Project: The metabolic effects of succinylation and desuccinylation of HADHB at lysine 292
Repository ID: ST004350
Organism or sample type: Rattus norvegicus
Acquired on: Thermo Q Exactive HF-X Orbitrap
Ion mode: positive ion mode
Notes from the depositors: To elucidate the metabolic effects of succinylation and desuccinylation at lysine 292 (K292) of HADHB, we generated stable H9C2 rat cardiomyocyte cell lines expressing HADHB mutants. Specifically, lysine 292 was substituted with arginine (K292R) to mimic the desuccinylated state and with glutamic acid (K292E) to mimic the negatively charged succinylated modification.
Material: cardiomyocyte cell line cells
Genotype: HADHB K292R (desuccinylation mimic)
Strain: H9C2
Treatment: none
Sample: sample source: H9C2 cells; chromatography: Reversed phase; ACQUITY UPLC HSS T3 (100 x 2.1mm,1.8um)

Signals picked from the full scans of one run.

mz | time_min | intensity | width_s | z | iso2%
220.118 | 1.23 | 3.3e6 | 16 | - | -
301.271 | 1.23 | 3.2e6 | 7 | - | -
94.138 | 1.23 | 2.3e6 | 7 | - | -
129.091 | 1.23 | 2.2e6 | 48 | - | -
137.046 | 1.24 | 6.8e6 | 334 | - | -
172.957 | 1.24 | 3.2e6 | 31 | - | -
291.907 | 1.24 | 2.2e6 | 20 | - | -
142.026 | 1.25 | 2.5e6 | 27 | - | -
217.180 | 1.25 | 1.3e6 | 52 | - | -
234.957 | 1.27 | 4.7e6 | 47 | - | -
173.985 | 1.27 | 4.1e6 | 46 | - | -
125.096 | 1.27 | 2.1e6 | 93 | - | -
83.050 | 1.27 | 1.2e6 | 40 | - | -
173.117 | 1.27 | 1.2e6 | 26 | - | -
102.617 | 1.27 | 1.1e6 | 6 | - | -
91.505 | 1.27 | 8.1e5 | 8 | - | -
168.066 | 1.27 | 7.1e5 | 32 | - | -
86.061 | 1.28 | 5.1e6 | 23 | - | -
332.563 | 1.28 | 5.0e6 | 4 | - | -
253.950 | 1.28 | 3.8e6 | 33 | - | -
214.086 | 1.28 | 3.3e6 | 5 | - | -
164.042 | 1.28 | 2.3e6 | 120 | - | -
310.087 | 1.28 | 1.8e6 | 4 | - | -
369.351 | 1.28 | 1.6e6 | 18 | - | -
171.138 | 1.28 | 1.6e6 | 44 | - | -
236.957 | 1.28 | 1.4e6 | 28 | - | -
135.081 | 1.28 | 1.4e6 | 6 | - | -
357.260 | 1.28 | 1.4e6 | 11 | - | -
226.097 | 1.28 | 1.1e6 | 57 | - | -
162.076 | 1.28 | 1.1e6 | 16 | - | -
635.141 | 1.28 | 1.1e6 | 4 | - | -
282.508 | 1.28 | 6.9e5 | 7 | - | -
614.162 | 1.29 | 2.1e6 | 4 | - | -
217.048 | 1.29 | 2.0e6 | 29 | - | -
126.022 | 1.29 | 2.0e6 | 33 | - | -
308.585 | 1.29 | 1.4e6 | 7 | - | -
181.122 | 1.29 | 1.1e6 | 4 | - | -
299.062 | 1.29 | 1.1e6 | 55 | - | -
311.674 | 1.29 | 1.0e6 | 5 | - | -
447.118 | 1.29 | 9.7e5 | 10 | - | -
302.144 | 1.29 | 9.2e5 | 40 | - | -
167.056 | 1.29 | 8.8e5 | 39 | - | -
145.097 | 1.29 | 8.5e5 | 25 | - | -
167.070 | 1.29 | 7.7e5 | 8 | - | -
123.045 | 1.30 | 6.0e6 | 4 | - | -
620.934 | 1.30 | 5.0e6 | 68 | - | -
194.118 | 1.30 | 3.0e6 | 8 | - | -
189.112 | 1.30 | 2.5e6 | 5 | - | -
208.120 | 1.30 | 2.3e6 | 3 | - | -
519.138 | 1.30 | 2.2e6 | 88 | - | -
147.044 | 1.30 | 2.0e6 | 3 | - | -
299.510 | 1.30 | 1.8e6 | 7 | - | -
124.039 | 1.30 | 1.7e6 | 15 | - | -
121.028 | 1.30 | 1.4e6 | 47 | - | -
145.122 | 1.30 | 1.1e6 | 45 | - | -
203.139 | 1.30 | 1.1e6 | 7 | - | -
318.150 | 1.30 | 1.0e6 | 5 | - | -
127.087 | 1.30 | 9.7e5 | 9 | - | -
131.054 | 1.30 | 9.7e5 | 18 | - | -
215.164 | 1.30 | 8.5e5 | 54 | - | -
163.141 | 1.30 | 7.8e5 | 7 | - | -
139.050 | 1.30 | 7.4e5 | 16 | - | -
396.333 | 1.30 | 5.7e5 | 8 | - | -
284.098 | 1.32 | 4.5e6 | 10 | - | -
283.165 | 1.32 | 4.0e6 | 5 | 2 | -
405.009 | 1.32 | 2.2e6 | 31 | - | -
163.018 | 1.32 | 1.2e6 | 34 | - | -
161.081 | 1.32 | 1.1e6 | 44 | - | -
161.096 | 1.32 | 1.1e6 | 43 | - | -
245.077 | 1.32 | 8.2e5 | 5 | - | -
163.047 | 1.32 | 8.1e5 | 4 | - | -
95.069 | 1.32 | 7.9e5 | 43 | - | -
87.100 | 1.33 | 3.9e6 | 5 | - | -
288.679 | 1.33 | 3.6e6 | 5 | 2 | -
248.032 | 1.33 | 2.8e6 | 5 | - | -
110.060 | 1.33 | 2.6e6 | 182 | - | -
364.118 | 1.33 | 2.1e6 | 7 | - | -
441.040 | 1.33 | 9.3e5 | 5 | - | -
629.933 | 1.33 | 6.4e5 | 19 | - | -
645.131 | 1.34 | 5.6e6 | 8 | 1 | 24
260.168 | 1.34 | 1.7e6 | 3 | - | -
106.050 | 1.34 | 1.5e6 | 47 | - | -
98.061 | 1.34 | 1.2e6 | 57 | - | -
109.076 | 1.34 | 9.9e5 | 13 | - | -
348.991 | 1.34 | 8.6e5 | 26 | - | -
172.067 | 1.34 | 7.8e5 | 3 | - | -
234.134 | 1.34 | 7.6e5 | 24 | - | -
86.061 | 1.35 | 7.8e6 | 8 | - | -
227.127 | 1.35 | 7.7e6 | 12 | - | -
183.110 | 1.35 | 1.3e6 | 8 | - | -
97.029 | 1.35 | 1.1e6 | 16 | - | -
314.092 | 1.35 | 1.0e6 | 4 | - | -
99.056 | 1.35 | 9.5e5 | 29 | - | -
294.181 | 1.35 | 8.8e5 | 4 | - | -
142.939 | 1.35 | 7.4e5 | 20 | - | -
98.014 | 1.35 | 6.2e5 | 10 | - | -
226.123 | 1.37 | 8.5e6 | 7 | - | -
452.252 | 1.37 | 3.5e6 | 5 | 1 | -
131.118 | 1.37 | 3.1e6 | 94 | - | -
381.214 | 1.37 | 2.7e6 | 5 | - | -
300.677 | 1.37 | 2.6e6 | 5 | 2 | -
271.092 | 1.37 | 2.1e6 | 6 | - | -
143.034 | 1.37 | 2.0e6 | 98 | - | -
219.134 | 1.37 | 1.9e6 | 4 | - | -
172.977 | 1.37 | 8.1e5 | 45 | - | -
372.102 | 1.37 | 7.4e5 | 5 | - | -
221.153 | 1.37 | 6.6e5 | 17 | - | -
189.124 | 1.38 | 4.1e6 | 6 | - | -
208.113 | 1.38 | 2.9e6 | 5 | - | -
100.511 | 1.38 | 9.1e5 | 52 | - | -
205.029 | 1.38 | 6.9e5 | 38 | - | -
176.038 | 1.39 | 4.7e6 | 8 | - | -
221.092 | 1.39 | 1.6e6 | 7 | - | -
141.127 | 1.39 | 6.8e5 | 21 | - | -
359.694 | 1.40 | 1.4e6 | 4 | - | -
113.096 | 1.40 | 1.2e6 | 79 | - | -
156.042 | 1.40 | 5.7e5 | 14 | - | -
96.045 | 1.42 | 1.1e6 | 91 | - | -
164.030 | 1.42 | 9.9e5 | 60 | - | -
217.158 | 1.42 | 7.8e5 | 10 | - | -
98.977 | 1.42 | 7.4e5 | 17 | - | -
143.081 | 1.42 | 7.2e5 | 11 | - | -
189.053 | 1.42 | 6.5e5 | 6 | - | -
223.096 | 1.42 | 6.0e5 | 25 | - | -
280.163 | 1.43 | 3.3e6 | 167 | - | -
294.978 | 1.43 | 1.0e6 | 16 | - | -
260.139 | 1.43 | 7.2e5 | 3 | - | -
156.978 | 1.43 | 6.8e5 | 28 | - | -
141.014 | 1.43 | 6.7e5 | 9 | - | -
99.014 | 1.43 | 6.6e5 | 7 | - | -
149.132 | 1.43 | 6.2e5 | 7 | - | -
227.201 | 1.43 | 5.8e5 | 19 | - | -
137.025 | 1.43 | 5.6e5 | 14 | - | -
133.065 | 1.43 | 5.3e5 | 5 | - | -
286.791 | 1.44 | 5.1e6 | 5 | 3 | -
144.066 | 1.44 | 2.2e6 | 125 | - | -
656.283 | 1.44 | 8.0e5 | 7 | - | -
426.992 | 1.44 | 6.5e5 | 16 | - | -
151.097 | 1.45 | 5.1e6 | 10 | - | -
85.077 | 1.45 | 3.2e6 | 5 | - | -
168.123 | 1.45 | 2.1e6 | 7 | - | -
101.072 | 1.45 | 1.6e6 | 7 | - | -
340.064 | 1.45 | 9.5e5 | 23 | - | -
239.090 | 1.45 | 8.5e5 | 52 | - | -
87.056 | 1.45 | 6.8e5 | 13 | - | -
106.539 | 1.45 | 6.3e5 | 4 | - | -
275.935 | 1.45 | 5.3e5 | 7 | - | -
290.086 | 1.45 | 5.0e5 | 7 | - | -
183.081 | 1.47 | 7.0e6 | 84 | - | -
198.004 | 1.47 | 3.3e6 | 81 | - | -
162.058 | 1.47 | 2.7e6 | 12 | - | -
130.492 | 1.47 | 1.9e6 | 98 | - | -
429.684 | 1.47 | 9.7e5 | 7 | - | -
135.044 | 1.47 | 7.2e5 | 9 | - | -
209.153 | 1.47 | 5.2e5 | 15 | - | -
205.064 | 1.48 | 5.1e6 | 8 | - | -
139.497 | 1.48 | 9.6e5 | 19 | - | -
256.264 | 1.48 | 9.5e5 | 55 | - | -
163.075 | 1.48 | 6.8e5 | 17 | - | -
233.117 | 1.48 | 6.3e5 | 17 | - | -
211.132 | 1.48 | 5.3e5 | 12 | - | -
389.132 | 1.49 | 9.3e5 | 8 | - | -
195.101 | 1.49 | 6.5e5 | 17 | - | -
89.068 | 1.49 | 5.3e5 | 10 | - | -
218.985 | 1.50 | 1.9e6 | 30 | - | -
241.216 | 1.50 | 7.4e5 | 49 | - | -
269.210 | 1.50 | 7.0e5 | 39 | - | -
167.999 | 1.50 | 6.2e5 | 42 | - | -
200.173 | 1.50 | 6.1e5 | 10 | - | -
197.079 | 1.50 | 5.9e5 | 11 | - | -
81.521 | 1.52 | 6.0e6 | 49 | - | -
113.964 | 1.52 | 5.1e6 | 76 | - | -
208.005 | 1.52 | 3.1e6 | 59 | - | -
115.965 | 1.52 | 1.0e6 | 58 | - | -
215.642 | 1.52 | 8.6e5 | 7 | - | -
97.515 | 1.52 | 8.6e5 | 24 | - | -
229.027 | 1.52 | 6.9e5 | 13 | - | -
238.953 | 1.52 | 5.7e5 | 11 | - | -
99.513 | 1.53 | 2.1e6 | 46 | - | -
251.000 | 1.53 | 1.1e6 | 54 | - | -
521.135 | 1.53 | 8.0e5 | 34 | - | -
122.547 | 1.53 | 7.0e5 | 19 | - | -
195.968 | 1.53 | 5.3e5 | 13 | - | -
155.107 | 1.54 | 2.1e6 | 75 | - | -
378.133 | 1.54 | 1.8e6 | 12 | - | -
330.009 | 1.54 | 9.9e5 | 51 | - | -
593.157 | 1.54 | 8.4e5 | 40 | - | -
247.129 | 1.54 | 7.7e5 | 14 | - | -
113.071 | 1.54 | 7.4e5 | 43 | - | -
229.144 | 1.54 | 7.0e5 | 46 | - | -
350.987 | 1.54 | 6.5e5 | 5 | - | -
167.143 | 1.54 | 5.4e5 | 13 | - | -
269.248 | 1.54 | 5.1e5 | 8 | - | -
90.527 | 1.55 | 7.5e6 | 101 | - | -
116.053 | 1.55 | 5.3e6 | 10 | - | -
138.496 | 1.55 | 8.8e5 | 8 | - | -
262.808 | 1.55 | 6.6e5 | 5 | - | -
82.023 | 1.55 | 6.4e5 | 11 | - | -
91.028 | 1.55 | 5.8e5 | 13 | - | -
190.071 | 1.55 | 5.4e5 | 10 | - | -
